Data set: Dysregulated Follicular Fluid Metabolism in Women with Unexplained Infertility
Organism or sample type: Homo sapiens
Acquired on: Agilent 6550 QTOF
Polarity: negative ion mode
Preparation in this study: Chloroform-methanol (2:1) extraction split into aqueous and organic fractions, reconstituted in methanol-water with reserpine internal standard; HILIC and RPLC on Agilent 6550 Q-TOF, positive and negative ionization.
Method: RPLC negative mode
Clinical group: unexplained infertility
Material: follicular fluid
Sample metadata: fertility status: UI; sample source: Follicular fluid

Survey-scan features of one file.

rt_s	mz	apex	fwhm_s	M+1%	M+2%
136	165.8368	3.8e2	12	-	-
136	322.9928	3.4e2	12	-	-
136	332.9995	3.2e2	13	-	-
137	200.9199	4.7e2	47	-	-
137	208.9876	4.1e2	12	-	-
137	424.0528	3.4e2	8	-	-
137	331.9220	2.9e2	9	-	-
138	234.9832	5.4e2	23	-	-
138	254.9818	3.9e2	7	-	-
138	292.8179	3.9e2	18	-	-
138	423.0068	3.1e2	9	-	-
138	312.9213	3.1e2	8	-	-
140	142.9455	7.1e2	29	-	-
140	112.9051	6.1e2	30	-	-
140	213.1122	5.1e2	17	-	-
140	173.8369	5.0e2	15	-	-
140	164.9261	5.0e2	25	-	-
140	146.9823	3.6e2	12	-	-
140	344.9939	3.3e2	8	-	-
140	255.1324	3.0e2	12	-	-
142	266.8006	1.3e3	22	-	-
142	169.0112	4.8e2	25	-	-
142	270.9047	4.4e2	10	-	-
142	194.9282	3.9e2	50	-	-
142	408.9924	3.2e2	17	-	-
143	205.8363	5.9e2	7	-	-
143	258.8183	4.9e2	25	-	-
143	182.9527	4.3e2	25	-	-
143	299.8199	3.4e2	8	-	-
144	349.1044	1.2e3	27	-	-
144	141.8892	1.0e3	94	-	-
144	160.9151	6.5e2	48	-	-
145	187.0053	6.8e2	10	-	-
145	234.9311	5.9e2	21	-	-
145	218.9301	5.5e2	34	-	-
145	168.9489	5.3e2	23	-	-
145	130.9921	5.2e2	31	-	-
145	168.0229	5.1e2	11	-	-
145	326.7600	4.5e2	19	-	-
145	196.9858	3.8e2	9	-	-
146	173.1034	8.3e2	42	-	-
146	316.9823	3.7e2	11	-	-
147	201.1057	6.7e2	12	-	-
147	188.9882	5.5e2	25	-	-
147	264.9920	4.0e2	7	-	-
148	156.9540	1.2e3	165	-	-
148	256.8185	4.9e2	22	-	-
148	204.0649	3.8e2	15	-	-
148	278.9867	3.8e2	19	-	-
149	174.9210	9.9e2	307	-	-
149	217.8467	8.0e2	10	-	-
149	318.9958	4.9e2	8	-	-
149	212.8415	4.7e2	15	-	-
151	154.9497	7.4e2	10	-	-
151	159.8446	6.5e2	34	-	-
151	179.0553	6.2e2	10	-	-
151	180.9891	5.6e2	21	-	-
151	261.8117	3.5e2	11	-	-
154	210.9306	6.4e2	46	-	-
154	253.8254	5.5e2	31	-	-
154	207.1381	5.1e2	21	-	-
154	165.8353	4.5e2	16	-	-
154	256.7670	4.4e2	11	-	-
154	407.8992	2.8e2	12	-	-
155	297.8212	5.1e2	23	-	-
155	126.9033	5.0e2	25	-	-
156	220.8423	7.1e2	12	-	-
156	374.9858	3.2e2	5	-	-
157	108.9010	2.5e2	17	-	-
158	172.9252	1.0e3	236	-	-
158	243.0322	8.8e2	21	-	-
158	305.0474	7.5e2	18	-	-
158	134.9169	7.3e2	14	-	-
158	187.0038	5.1e2	19	-	-
158	125.8723	4.3e2	66	-	-
158	144.0468	3.9e2	7	-	-
159	236.9942	7.2e2	11	-	-
159	154.9574	7.1e2	13	-	-
159	192.8840	6.9e2	72	-	-
159	286.9928	4.9e2	8	-	-
159	314.9878	4.1e2	8	-	-
160	297.0455	1.1e3	30	-	-
160	172.9565	7.6e2	25	-	-
160	200.9195	6.1e2	33	-	-
160	268.9119	5.3e2	30	-	-
160	128.9956	4.5e2	23	-	-
160	268.9839	4.0e2	15	-	-
160	377.0852	3.4e2	21	-	-
161	200.8040	1.0e3	88	-	-
161	354.9974	6.5e2	39	-	-
161	300.9905	5.6e2	9	-	-
161	159.8462	5.0e2	8	-	-
163	180.9881	8.6e2	54	-	-
163	363.0062	5.9e2	20	-	-
163	338.9962	5.2e2	9	-	-
163	168.0229	4.7e2	16	-	-
163	127.8686	3.3e2	10	-	-
163	401.0040	3.1e2	10	-	-
165	297.9913	8.5e2	12	-	-
165	284.9975	4.6e2	29	-	-
165	228.9877	4.3e2	10	-	-
165	190.8899	4.2e2	27	-	-
165	169.0859	4.1e2	20	-	-
166	205.8388	8.4e2	36	-	-
166	217.8489	5.9e2	44	-	-
166	324.9910	5.3e2	29	-	-
166	310.8803	4.3e2	27	-	-
166	182.9536	4.0e2	14	-	-
166	320.7415	3.4e2	42	-	-
166	326.7568	2.6e2	10	-	-
167	266.8007	8.4e2	5	-	-
167	230.9890	8.3e2	10	-	-
167	212.8397	6.2e2	13	-	-
167	207.1382	5.9e2	22	-	-
167	298.9893	5.3e2	10	-	-
167	413.9602	5.3e2	12	-	-
167	298.0406	3.6e2	6	-	-
168	193.8142	4.1e3	421	-	-
168	173.8390	8.5e2	36	-	-
168	246.0514	7.9e2	15	-	-
168	134.0727	7.1e2	10	-	-
168	264.9904	6.4e2	25	-	-
168	296.0439	5.0e2	10	-	-
168	228.8448	4.9e2	22	-	-
168	116.0493	4.3e2	15	-	-
168	332.9891	3.7e2	8	-	-
169	314.9931	4.7e2	11	-	-
170	154.9914	5.2e2	24	-	-
170	212.8944	3.6e2	7	-	-
170	140.9951	3.5e2	16	-	-
171	182.0805	9.7e2	21	-	-
171	192.9311	9.5e2	68	-	-
171	225.0882	5.4e2	17	-	-
171	350.9926	4.5e2	15	-	-
171	248.9948	3.8e2	7	-	-
171	291.0035	3.7e2	11	-	-
172	184.0967	1.7e3	13	-	-
172	163.8391	1.1e3	96	-	-
172	135.8933	5.5e2	87	-	-
172	318.9976	4.9e2	10	-	-
172	378.9973	3.9e2	14	-	-
172	225.1115	3.9e2	11	-	-
174	234.9311	7.1e2	20	-	-
174	172.9548	6.6e2	18	-	-
174	129.0547	6.3e2	39	-	-
174	142.9925	4.8e2	16	-	-
174	300.9920	4.5e2	11	-	-
174	261.1238	3.3e2	11	-	-
175	346.8892	7.3e2	57	-	-
176	185.1153	1.4e3	12	-	-
176	146.9861	4.5e2	15	-	-
176	332.9166	3.2e2	7	-	-
177	260.9952	3.4e2	13	-	-
177	261.8132	2.6e2	4	-	-
178	158.8919	7.6e2	74	-	-
178	258.8176	4.6e2	13	-	-
178	170.9450	4.3e2	16	-	-
178	186.8725	4.0e2	26	-	-
178	110.9247	3.3e2	10	-	-
179	406.9011	1.2e3	52	-	-
179	358.9903	5.1e2	30	-	-
179	292.9852	4.2e2	8	-	-
179	268.9853	3.2e2	12	-	-
180	130.9241	8.2e2	128	-	-
180	188.9869	7.5e2	16	-	-
180	164.9267	5.5e2	28	-	-
180	243.1212	5.2e2	17	-	-
180	131.0814	3.1e2	21	-	-
181	169.0099	5.7e2	14	-	-
181	364.0942	4.2e2	12	-	-
181	108.9010	3.7e2	12	-	-
183	210.8983	9.2e2	52	-	-
183	208.9874	5.3e2	11	-	-
183	217.8467	4.9e2	24	-	-
183	253.8258	4.0e2	19	-	-
183	226.9945	4.0e2	18	-	-
186	303.0469	9.1e2	12	-	-
186	162.9992	5.8e2	29	-	-
186	439.1614	5.4e2	23	-	-
186	228.8607	4.0e2	9	-	-
186	340.9993	3.9e2	13	-	-
186	311.8823	3.2e2	15	-	-
188	116.0485	6.8e2	28	-	-
188	260.7859	6.7e2	37	-	-
188	231.1128	6.0e2	11	-	-
188	298.9932	5.7e2	22	-	-
188	324.9878	5.3e2	11	-	-
188	360.9986	5.2e2	16	-	-
188	262.9923	4.9e2	44	-	-
188	208.8412	4.6e2	11	-	-
188	153.0186	4.4e2	37	-	-
188	366.9967	3.2e2	11	-	-
188	507.1483	3.1e2	14	-	-
189	209.0929	1.5e3	31	-	-
189	399.0184	7.4e2	14	-	-
189	220.9814	5.9e2	12	-	-
189	178.9926	4.7e2	19	-	-
189	234.8552	4.4e2	18	-	-
189	396.1204	3.8e2	10	-	-
189	284.9915	3.5e2	9	-	-
